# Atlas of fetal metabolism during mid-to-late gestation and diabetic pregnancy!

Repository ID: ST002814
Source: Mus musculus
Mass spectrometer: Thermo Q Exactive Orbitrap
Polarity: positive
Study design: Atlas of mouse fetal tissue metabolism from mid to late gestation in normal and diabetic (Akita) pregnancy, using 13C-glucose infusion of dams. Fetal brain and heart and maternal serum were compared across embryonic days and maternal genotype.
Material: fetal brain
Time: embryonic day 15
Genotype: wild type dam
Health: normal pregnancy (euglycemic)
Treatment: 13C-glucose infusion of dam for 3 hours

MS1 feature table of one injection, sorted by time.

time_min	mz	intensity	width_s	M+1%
5.26	139.052	1.7e4	19	-
5.31	448.180	1.1e5	19	-
5.31	218.078	7.5e4	25	-
5.31	444.136	5.1e4	16	-
5.31	197.058	4.2e4	19	-
5.31	278.133	3.0e4	16	-
5.31	216.029	2.8e4	25	-
5.31	246.133	2.7e4	41	-
5.31	379.159	2.4e4	13	-
5.31	159.064	1.7e4	19	-
5.31	325.159	1.7e4	13	-
5.31	180.101	1.6e4	35	-
5.31	224.127	1.5e4	38	-
5.31	371.156	1.3e4	16	-
5.31	168.122	1.2e4	38	-
5.37	212.111	1.0e5	25	-
5.37	192.050	6.4e4	28	-
5.37	217.154	5.3e4	25	-
5.37	359.183	4.7e4	22	-
5.37	162.112	4.5e4	31	-
5.37	203.102	4.4e4	38	-
5.37	138.038	4.3e4	22	-
5.37	244.134	4.1e4	19	-
5.37	448.084	3.7e4	41	-
5.37	391.180	2.7e4	19	-
5.37	274.175	2.5e4	63	-
5.37	238.127	2.5e4	28	-
5.37	104.082	2.4e4	28	-
5.37	260.069	2.4e4	25	-
5.37	232.117	2.3e4	31	-
5.37	141.113	2.3e4	41	-
5.37	282.082	2.1e4	22	-
5.37	365.205	2.1e4	47	-
5.37	150.112	2.1e4	25	-
5.37	347.154	2.1e4	19	-
5.37	235.117	2.0e4	47	-
5.37	239.007	2.0e4	22	-
5.37	81.045	1.2e4	19	-
5.42	318.130	2.1e5	16	-
5.42	217.067	2.1e5	25	8
5.42	212.130	1.9e5	19	9
5.42	222.096	1.7e5	35	9
5.42	212.084	1.7e5	44	-
5.42	224.112	1.4e5	28	-
5.42	204.086	1.2e5	35	-
5.42	158.044	1.1e5	22	-
5.42	197.053	9.2e4	19	-
5.42	238.073	5.2e4	22	-
5.42	245.089	5.1e4	25	-
5.42	182.102	4.5e4	25	-
5.42	266.122	3.4e4	32	-
5.42	198.123	2.5e4	41	-
5.42	187.057	2.4e4	16	-
5.42	429.243	2.4e4	32	-
5.42	435.206	2.2e4	19	-
5.42	414.196	1.9e4	16	-
5.42	230.113	1.8e4	16	-
5.42	211.848	1.8e4	19	-
5.42	212.341	1.6e4	38	-
5.42	213.026	1.2e4	16	-
5.47	212.062	1.5e5	35	-
5.47	118.120	1.4e5	19	-
5.47	292.149	1.1e5	19	-
5.47	244.079	8.0e4	35	-
5.47	212.124	6.0e4	12	-
5.47	312.164	5.5e4	22	-
5.47	330.130	5.0e4	16	-
5.47	130.079	4.7e4	19	-
5.47	339.175	4.6e4	25	-
5.47	245.076	4.6e4	25	-
5.47	195.087	4.5e4	85	-
5.47	218.113	4.4e4	47	-
5.47	127.050	4.2e4	25	-
5.47	244.049	3.3e4	22	-
5.47	212.077	3.1e4	35	-
5.47	177.086	2.8e4	25	-
5.47	104.059	2.4e4	25	-
5.47	196.063	2.3e4	19	-
5.47	509.157	2.1e4	16	-
5.47	288.202	2.0e4	22	-
5.47	222.107	2.0e4	13	-
5.47	176.992	1.9e4	19	-
5.47	152.037	1.7e4	16	-
5.47	216.066	1.6e4	35	-
5.47	808.579	1.6e4	41	-
5.47	112.038	1.5e4	16	-
5.52	356.216	1.9e5	22	20
5.52	212.105	1.1e5	72	-
5.52	130.101	1.1e5	28	-
5.52	130.080	9.2e4	19	-
5.52	282.047	7.2e4	31	-
5.52	130.090	6.9e4	16	-
5.52	131.083	5.8e4	13	-
5.52	500.294	4.0e4	25	-
5.52	334.174	3.4e4	19	-
5.52	272.088	3.1e4	13	-
5.52	186.075	2.4e4	38	-
5.52	172.036	2.3e4	19	-
5.52	357.200	1.9e4	13	-
5.52	213.159	1.7e4	35	-
5.52	428.154	1.6e4	22	-
5.58	194.101	1.2e5	32	-
5.58	118.051	1.2e5	19	-
5.58	244.110	9.7e4	22	-
5.58	378.131	7.0e4	22	-
5.58	304.149	6.8e4	19	-
5.58	477.160	6.8e4	38	-
5.58	176.127	5.7e4	60	-
5.58	130.075	5.4e4	9	-
5.58	212.074	5.1e4	25	-
5.58	155.010	4.7e4	22	-
5.58	395.140	4.6e4	19	-
5.58	212.178	4.1e4	25	-
5.58	283.031	4.0e4	28	-
5.58	212.135	3.8e4	38	-
5.58	351.174	3.7e4	19	-
5.58	164.073	3.5e4	22	-
5.58	200.121	3.4e4	22	-
5.58	162.049	3.4e4	16	-
5.58	196.096	3.1e4	25	-
5.58	319.112	2.7e4	19	-
5.58	247.128	2.3e4	25	-
5.58	384.178	2.2e4	19	-
5.58	215.102	1.9e4	38	-
5.58	168.065	1.6e4	41	-
5.58	110.071	1.4e4	31	-
5.63	118.102	1.4e5	13	-
5.63	281.134	1.3e5	16	-
5.63	118.068	1.1e5	16	-
5.63	300.190	8.1e4	22	-
5.63	368.216	6.6e4	22	-
5.63	269.134	6.0e4	16	-
5.63	413.176	5.0e4	16	-
5.63	478.144	4.9e4	25	-
5.63	212.052	4.3e4	31	-
5.63	170.067	3.9e4	13	-
5.63	352.170	3.5e4	16	-
5.63	259.164	3.3e4	19	-
5.63	235.164	1.3e4	16	-
5.68	130.069	1.9e5	19	-
5.68	130.103	1.6e5	19	-
5.68	130.082	1.1e5	22	-
5.68	257.073	7.1e4	25	-
5.68	244.128	5.3e4	31	-
5.68	216.122	5.0e4	31	-
5.68	212.116	4.9e4	22	-
5.68	171.089	3.8e4	25	-
5.68	235.091	3.1e4	19	-
5.68	364.169	2.7e4	13	-
5.68	112.076	1.9e4	22	-
5.73	116.036	1.8e5	13	-
5.73	166.072	1.5e5	25	-
5.73	359.154	1.4e5	19	-
5.73	786.161	7.8e4	25	31
5.73	152.067	6.5e4	22	-
5.73	130.125	6.1e4	22	-
5.73	190.012	4.3e4	16	-
5.73	185.164	3.1e4	19	-
5.73	174.049	2.9e4	19	-
5.79	245.148	1.8e5	19	-
5.79	267.118	1.3e5	22	-
5.79	381.178	7.9e4	25	-
5.79	212.011	6.1e4	47	-
5.79	196.080	2.3e4	56	-
5.84	157.097	1.2e5	44	-
5.84	174.038	1.1e5	28	-
5.84	160.034	9.6e4	34	-
5.89	160.096	1.6e5	50	-
5.89	253.115	1.3e5	25	-
5.89	211.104	1.1e5	22	-
5.89	498.278	9.3e4	25	-
5.89	212.176	6.8e4	40	-
5.89	155.042	5.8e4	28	-
5.89	224.058	5.5e4	16	-
5.89	90.055	5.2e4	31	-
5.89	368.165	4.8e4	16	-
5.89	337.159	4.3e4	22	-
5.89	382.181	4.0e4	12	-
5.89	237.195	3.8e4	218	-
5.89	467.121	3.1e4	25	-
5.89	169.122	2.3e4	35	-
5.94	143.081	2.2e5	9	-
5.94	212.086	2.1e5	44	-
5.94	354.200	1.7e5	34	-
5.94	272.079	1.3e5	28	-
5.94	286.174	1.2e5	40	-
5.94	387.141	1.1e5	19	-
5.94	154.026	9.2e4	28	-
5.94	254.122	9.2e4	22	-
5.94	72.072	6.8e4	28	-
5.94	168.068	3.4e4	116	-
5.94	74.097	2.3e4	66	-
5.99	350.099	2.1e5	19	18
5.99	117.088	1.8e5	28	-
5.99	329.152	1.2e5	37	-
5.99	204.062	1.2e5	25	-
5.99	147.043	1.2e5	22	-
5.99	226.044	9.8e4	28	-
5.99	123.044	9.4e4	22	-
5.99	198.088	9.3e4	22	-
